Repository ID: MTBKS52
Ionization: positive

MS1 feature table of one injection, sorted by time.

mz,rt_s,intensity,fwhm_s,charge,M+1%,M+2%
833.189,292,3.7e1,4,1,44,-
1512.416,293,6.4e1,3,-,-,-
1534.364,293,3.8e1,2,-,-,-
211.130,293,2.3e1,4,-,-,-
1512.393,293,5.9e1,5,-,-,-
1543.427,293,4.7e1,3,-,-,-
784.154,293,1.6e1,3,-,-,-
177.054,294,6.3e1,6,-,-,-
1594.333,294,5.9e1,5,1,105,76
797.660,294,5.3e1,3,2,110,-
785.180,294,4.6e1,5,-,-,-
649.083,294,4.4e1,4,-,-,-
1563.382,294,4.3e1,4,-,-,-
782.660,294,3.8e1,3,2,81,-
1536.344,294,1.6e1,4,-,-,-
413.559,294,1.6e1,4,-,-,-
771.674,294,1.6e1,5,-,-,-
648.071,294,4.5e1,4,-,-,-
414.064,294,2.4e1,4,-,-,-
827.138,295,4.3e1,5,-,-,-
413.063,295,3.8e1,3,-,-,-
809.153,295,3.4e1,4,-,-,-
625.177,296,6.7e1,4,-,-,-
348.078,296,2.7e1,4,-,-,-
261.071,296,1.7e1,3,-,-,-
301.071,296,4.5e1,3,-,-,-
851.240,296,3.0e1,3,-,-,-
463.117,297,3.8e1,3,-,-,-
449.180,297,3.3e1,3,-,-,-
175.146,297,2.9e1,3,-,-,-
366.204,297,2.4e1,2,-,-,-
433.079,297,6.0e1,3,-,-,-
389.141,297,4.2e1,3,-,-,-
405.127,297,1.8e1,3,-,-,-
717.204,298,4.4e1,3,-,-,-
434.074,298,1.8e1,3,-,-,-
225.073,298,4.8e1,4,-,-,-
158.004,298,1.6e1,8,-,-,-
595.167,299,5.5e1,9,-,-,-
581.158,299,4.2e1,3,-,-,-
580.174,299,3.2e1,4,-,-,-
401.157,299,3.0e1,4,-,-,-
607.165,299,2.1e1,5,-,-,-
579.167,299,5.1e1,4,-,-,-
624.275,299,2.5e1,15,-,-,-
183.194,299,1.5e1,3,-,-,-
343.118,299,1.3e1,4,-,-,-
591.201,300,2.3e1,4,-,-,-
347.072,300,5.9e1,3,-,-,-
356.115,301,2.1e1,4,-,-,-
111.019,301,4.2e1,9,-,-,-
189.092,302,2.8e1,3,-,-,-
594.265,302,1.8e1,4,-,-,-
112.962,302,1.5e1,3,-,-,-
569.311,302,6.8e1,3,-,-,-
515.181,302,4.5e1,3,-,-,-
538.265,302,1.4e1,2,-,-,-
209.155,303,6.2e1,3,-,-,-
493.134,303,3.6e1,5,-,-,-
738.109,303,3.2e1,3,-,-,-
438.101,303,6.9e1,3,-,-,-
661.176,303,5.1e1,5,1,45,-
638.182,303,3.4e1,4,-,-,-
128.950,304,4.4e1,6,-,-,-
701.168,304,1.5e1,5,-,-,-
655.183,305,6.9e1,4,-,-,-
589.188,305,4.5e1,3,-,-,-
130.967,305,5.5e1,24,-,-,-
509.126,306,6.0e1,3,-,-,-
579.167,306,2.7e1,4,-,-,-
531.110,307,1.6e1,5,-,-,-
447.192,308,3.0e1,3,-,-,-
378.242,308,2.2e1,3,-,-,-
191.143,309,5.6e1,3,-,-,-
763.187,309,5.4e1,4,-,-,-
552.262,309,3.1e1,4,-,-,-
177.057,309,2.0e1,3,-,-,-
351.071,309,6.5e1,4,-,-,-
393.191,309,5.8e1,4,-,-,-
787.209,309,5.0e1,4,-,-,-
569.184,309,3.5e1,3,-,-,-
111.984,310,1.5e1,5,-,-,-
774.226,311,3.9e1,4,-,-,-
793.182,311,3.2e1,4,-,-,-
158.004,311,1.4e1,10,-,-,-
110.019,311,1.4e1,17,-,-,-
112.962,311,1.3e1,9,-,-,-
186.958,312,3.4e1,27,-,-,-
594.270,312,2.4e1,5,-,-,-
477.283,313,4.0e1,3,-,-,-
433.110,313,5.6e1,3,-,-,-
341.142,313,1.8e1,3,-,-,-
128.951,314,4.4e1,9,-,-,-
383.147,314,1.4e1,7,-,-,-
801.239,315,5.1e1,3,-,-,-
550.238,315,3.4e1,6,-,-,-
655.187,315,1.6e1,3,-,-,-
112.017,315,1.6e1,17,-,-,-
105.035,315,2.4e1,3,-,-,-
401.160,316,4.2e1,5,-,-,-
263.972,316,3.9e1,3,-,-,-
769.161,316,2.0e1,3,-,-,-
857.167,316,1.9e1,4,-,-,-
873.171,316,1.3e1,3,-,-,-
112.015,317,1.7e1,6,-,-,-
589.080,318,2.8e1,5,-,-,-
1530.306,319,5.4e1,3,-,-,-
525.120,319,4.6e1,4,-,-,-
496.696,319,3.1e1,3,-,-,-
713.239,319,2.2e1,3,-,-,-
1321.307,319,1.7e1,3,-,-,-
1038.684,319,1.5e1,3,-,-,-
592.054,319,5.8e1,5,-,-,-
525.129,319,4.6e1,5,1,38,-
898.132,319,1.9e1,4,-,-,-
1534.303,319,1.8e1,4,-,-,-
634.070,319,1.3e1,4,-,-,-
955.244,320,6.5e1,3,-,-,-
1008.231,320,4.1e1,2,-,-,-
415.158,320,2.9e1,3,-,-,-
495.972,320,2.8e1,3,-,-,-
332.085,320,2.4e1,5,-,-,-
522.249,320,2.2e1,3,-,-,-
214.182,320,6.2e1,3,-,-,-
355.098,320,1.5e1,5,-,-,-
507.112,321,4.1e1,3,-,-,-
515.139,321,2.9e1,3,-,-,-
861.175,322,3.3e1,3,-,-,-
111.981,322,1.9e1,4,-,-,-
994.292,322,1.6e1,3,-,-,-
149.130,322,1.4e1,3,-,-,-
158.002,322,1.3e1,16,-,-,-
128.953,323,5.4e1,64,-,-,-
112.018,323,2.3e1,5,-,-,-
835.265,324,5.4e1,4,-,-,-
463.129,324,4.9e1,3,-,-,-
185.116,324,2.9e1,3,-,-,-
115.966,324,1.4e1,6,-,-,-
169.980,325,1.9e1,12,-,-,-
867.268,325,1.6e1,7,-,-,-
112.016,326,2.6e1,3,-,-,-
520.233,327,3.2e1,3,-,-,-
261.071,328,1.8e1,3,-,-,-
641.184,329,2.4e1,3,-,-,-
491.122,329,5.0e1,7,1,42,-
392.257,329,3.3e1,3,-,-,-
681.178,329,2.3e1,3,-,-,-
740.247,331,2.4e1,2,-,-,-
834.220,331,2.0e1,3,-,-,-
845.209,331,1.8e1,3,-,-,-
773.271,332,2.5e1,4,-,-,-
746.194,332,5.0e1,3,1,33,-
491.116,332,3.5e1,5,-,-,-
963.291,332,1.9e1,3,-,-,-
775.190,332,1.6e1,5,-,-,-
671.194,333,6.0e1,4,-,-,-
641.192,333,2.4e1,6,-,-,-
772.217,333,2.1e1,4,-,-,-
609.273,333,2.1e1,5,-,-,-
112.015,334,1.7e1,7,-,-,-
736.217,334,1.7e1,5,-,-,-
115.965,334,1.5e1,10,-,-,-
715.196,335,3.7e1,5,-,-,-
111.978,335,1.8e1,6,-,-,-
716.191,335,1.6e1,2,-,-,-
595.298,335,5.2e1,3,-,-,-
597.150,335,3.7e1,3,-,-,-
271.193,335,2.3e1,6,-,-,-
182.969,335,1.5e1,4,-,-,-
111.019,336,5.1e1,25,-,-,-
751.061,336,1.6e1,3,-,-,-
667.207,336,1.4e1,5,-,-,-
111.984,336,2.6e1,7,-,-,-
110.019,338,1.3e1,13,-,-,-
491.111,339,2.0e1,3,-,-,-
599.312,339,6.3e1,4,-,-,-
563.288,339,3.4e1,4,-,-,-
721.227,340,2.5e1,6,-,-,-
769.193,341,3.8e1,5,1,42,-
186.960,341,3.7e1,25,-,-,-
429.111,342,3.5e1,3,-,-,-
112.017,342,2.3e1,10,-,-,-
589.147,342,2.0e1,3,-,-,-
741.198,343,3.2e1,4,-,-,-
740.179,343,3.1e1,5,-,-,-
515.251,343,2.5e1,3,-,-,-
431.193,343,2.2e1,4,-,-,-
773.262,344,5.8e1,4,-,-,-
285.165,345,2.8e1,4,-,-,-
154.995,345,1.6e1,5,-,-,-
229.144,346,1.7e1,4,-,-,-
458.724,346,1.6e1,3,-,-,-
213.148,347,4.1e1,4,-,-,-
666.218,348,2.2e1,3,-,-,-
159.966,348,1.5e1,4,-,-,-
659.174,349,1.6e1,3,-,-,-
595.298,349,1.6e1,3,-,-,-
171.993,350,1.4e1,10,-,-,-
754.250,351,3.1e1,4,-,-,-
141.961,351,4.7e1,41,-,-,-
429.146,351,2.3e1,3,-,-,-
831.206,351,1.7e1,5,-,-,-
111.983,352,2.7e1,10,-,-,-
110.020,352,1.7e1,7,-,-,-
1544.204,353,2.3e1,3,-,-,-
169.982,353,2.0e1,2,-,-,-
115.970,354,1.5e1,8,-,-,-
121.029,355,3.5e1,4,-,-,-
775.201,355,3.0e1,5,-,-,-
139.038,356,6.7e1,4,-,-,-
329.982,356,5.6e1,3,-,-,-
358.144,358,3.3e1,4,-,-,-
717.211,358,2.7e1,4,-,-,-
687.189,359,4.6e1,5,-,-,-
111.986,359,1.8e1,11,-,-,-
186.957,360,3.1e1,11,-,-,-
211.134,360,5.4e1,4,-,-,-
158.002,362,1.4e1,7,-,-,-
719.219,363,1.6e1,7,-,-,-
154.993,363,1.5e1,4,-,-,-
775.209,364,5.2e1,3,-,-,-
469.113,364,4.2e1,3,-,-,-
631.162,364,2.6e1,4,-,-,-
749.218,365,2.0e1,5,-,-,-
114.969,365,1.6e1,11,-,-,-
171.994,365,1.5e1,4,-,-,-
599.125,365,2.4e1,4,-,-,-
776.211,365,1.8e1,3,-,-,-
660.204,366,3.5e1,4,-,-,-
557.161,366,1.9e1,4,-,-,-
110.020,366,1.5e1,6,-,-,-
527.155,366,2.2e1,4,-,-,-
671.192,367,5.3e1,4,-,-,-
711.184,367,2.6e1,6,-,-,-
145.933,367,1.4e1,4,-,-,-
139.992,367,1.3e1,5,-,-,-
331.086,367,2.9e1,4,-,-,-
629.133,369,4.9e1,3,-,-,-
211.135,369,2.5e1,5,-,-,-
629.124,369,4.6e1,4,-,-,-
139.989,369,1.5e1,4,-,-,-
128.955,370,6.1e1,7,-,-,-
169.979,370,1.9e1,12,-,-,-
115.967,372,1.6e1,3,-,-,-
145.929,372,1.4e1,8,-,-,-
477.136,374,1.7e1,4,-,-,-
659.199,374,3.0e1,4,-,-,-
801.225,375,2.4e1,6,-,-,-
227.026,375,2.8e1,3,-,-,-
115.078,375,1.8e1,4,-,-,-
111.983,377,2.4e1,5,-,-,-
110.018,377,1.9e1,14,-,-,-
509.145,378,2.9e1,4,-,-,-
154.988,379,2.0e1,5,-,-,-
179.143,379,3.4e1,3,-,-,-
643.367,379,2.1e1,4,-,-,-
430.123,380,5.7e1,4,-,-,-
683.349,380,4.1e1,5,-,-,-
437.288,380,1.6e1,5,-,-,-
161.137,380,1.5e1,5,-,-,-
399.197,380,5.7e1,4,-,-,-
301.252,380,5.7e1,4,-,-,-
714.293,380,3.8e1,5,-,-,-
158.001,380,1.5e1,5,-,-,-
112.957,380,1.5e1,5,-,-,-
112.016,381,3.2e1,33,-,-,-
413.141,381,3.1e1,4,-,-,-
100.509,381,1.5e1,5,-,-,-
669.176,381,3.9e1,4,-,-,-
115.964,381,1.8e1,10,-,-,-
447.214,382,5.3e1,4,-,-,-
457.113,382,2.9e1,5,-,-,-
778.234,384,4.7e1,3,1,52,-
548.294,384,2.3e1,3,-,-,-
1579.448,385,3.2e1,3,-,-,-
832.137,385,2.2e1,6,-,-,-
417.074,385,1.5e1,6,-,-,-
824.291,385,6.0e1,4,1,44,-
255.211,385,4.4e1,4,-,-,-
556.153,385,4.1e1,5,-,-,-
810.270,385,3.9e1,4,-,-,-
177.054,385,3.4e1,3,-,-,-
605.286,385,3.1e1,3,-,-,-
817.195,385,2.4e1,3,-,-,-
765.240,385,1.6e1,5,-,-,-
760.224,386,2.4e1,3,-,-,-
879.152,386,1.5e1,6,-,-,-
111.984,387,2.4e1,7,-,-,-
145.927,387,1.4e1,6,-,-,-
729.201,388,4.8e1,4,-,-,-
269.135,388,4.3e1,7,-,-,-
141.959,389,4.1e1,38,-,-,-
158.005,389,1.5e1,6,-,-,-
405.117,389,2.0e1,5,-,-,-
156.972,389,1.4e1,4,-,-,-
419.096,390,5.5e1,4,1,35,-
730.204,390,1.8e1,4,-,-,-
158.001,390,1.6e1,4,-,-,-
182.980,391,1.8e1,5,-,-,-
159.961,392,1.6e1,9,-,-,-
779.243,392,1.3e1,3,-,-,-
110.018,395,2.2e1,9,-,-,-
145.930,395,1.4e1,5,-,-,-
115.967,396,2.2e1,11,-,-,-
549.304,397,5.6e1,5,-,-,-
800.295,397,2.7e1,4,-,-,-
154.991,397,2.0e1,8,-,-,-
513.300,397,1.5e1,5,-,-,-
100.509,397,2.0e1,10,-,-,-
729.360,397,1.8e1,4,-,-,-
139.987,398,1.7e1,9,-,-,-
141.960,398,4.1e1,2,-,-,-
115.963,399,1.9e1,6,-,-,-
111.984,403,2.1e1,10,-,-,-
139.988,408,2.1e1,6,-,-,-
145.929,408,1.7e1,12,-,-,-
171.995,408,1.7e1,17,-,-,-
154.986,408,1.9e1,5,-,-,-
285.169,410,2.1e1,2,-,-,-
186.958,410,4.3e1,21,-,-,-
169.980,410,1.5e1,5,-,-,-
115.963,412,1.7e1,5,-,-,-
141.961,414,4.8e1,12,-,-,-
599.180,415,1.8e1,5,-,-,-
415.154,417,2.3e1,4,-,-,-
156.966,417,1.6e1,6,-,-,-
139.986,417,1.7e1,5,-,-,-
111.983,418,2.6e1,7,-,-,-
158.004,418,1.4e1,9,-,-,-
171.994,420,1.5e1,10,-,-,-
141.960,420,4.6e1,14,-,-,-
154.991,421,1.6e1,9,-,-,-
557.161,421,3.0e1,5,-,-,-
186.956,422,4.4e1,10,-,-,-
601.320,423,1.7e1,6,-,-,-
497.143,424,4.9e1,4,-,-,-
128.952,425,5.6e1,25,-,-,-
112.953,426,1.5e1,9,-,-,-
549.134,427,1.9e1,4,-,-,-
241.892,427,1.5e1,6,-,-,-
111.983,427,2.1e1,4,-,-,-
169.977,428,1.4e1,3,-,-,-
487.334,429,5.1e1,3,-,-,-
360.277,429,4.9e1,5,1,23,-
621.431,429,4.4e1,5,1,44,-
133.103,429,3.0e1,7,-,-,-
239.177,429,2.6e1,5,-,-,-
158.004,429,1.4e1,7,-,-,-
367.181,430,5.4e1,5,-,-,-
213.147,430,5.3e1,4,-,-,-
177.127,430,5.2e1,5,-,-,-
732.349,430,2.8e1,6,-,-,-
167.143,430,2.8e1,3,-,-,-
586.414,430,2.1e1,3,-,-,-
701.420,430,1.7e1,3,-,-,-
235.168,430,5.8e1,4,1,25,-
159.119,430,5.3e1,3,1,17,-
708.367,430,5.2e1,4,-,-,-
1091.503,430,4.5e1,4,1,84,-
692.359,430,3.6e1,4,-,-,-
308.089,430,2.3e1,5,-,-,-
107.083,430,1.6e1,5,-,-,-
603.423,431,5.3e1,5,-,-,-
213.150,431,4.9e1,5,-,-,-
695.400,431,3.4e1,5,-,-,-
265.215,431,2.3e1,4,-,-,-
813.295,431,1.9e1,4,-,-,-
475.347,431,1.5e1,3,-,-,-
135.116,431,3.1e1,4,-,-,-
301.072,431,1.5e1,4,-,-,-
307.087,432,5.5e1,6,-,-,-
267.067,432,4.5e1,5,-,-,-
163.039,432,1.6e1,4,-,-,-
675.239,434,2.5e1,5,-,-,-
497.144,434,4.3e1,6,-,-,-
661.279,434,3.1e1,5,-,-,-
297.226,435,3.3e1,7,-,-,-
603.275,435,1.7e1,5,-,-,-
154.993,435,1.6e1,4,-,-,-
130.967,436,6.6e1,97,-,-,-
111.983,436,2.8e1,4,-,-,-
112.959,436,1.5e1,11,-,-,-
115.966,437,1.9e1,9,-,-,-
659.141,438,2.0e1,4,-,-,-
112.015,442,3.9e1,23,-,-,-
169.980,442,1.8e1,5,-,-,-
158.007,442,1.9e1,3,-,-,-
159.967,443,1.6e1,9,-,-,-
226.182,443,2.2e1,5,-,-,-
115.963,443,1.9e1,9,-,-,-
111.986,444,2.8e1,20,-,-,-
401.178,446,4.3e1,4,-,-,-
169.982,447,1.7e1,7,-,-,-
171.995,447,1.5e1,5,-,-,-
139.990,449,2.6e1,8,-,-,-
154.992,449,1.7e1,4,-,-,-
169.975,449,1.4e1,4,-,-,-
100.509,451,1.4e1,20,-,-,-
323.080,452,3.2e1,4,-,-,-
285.061,452,2.6e1,4,-,-,-
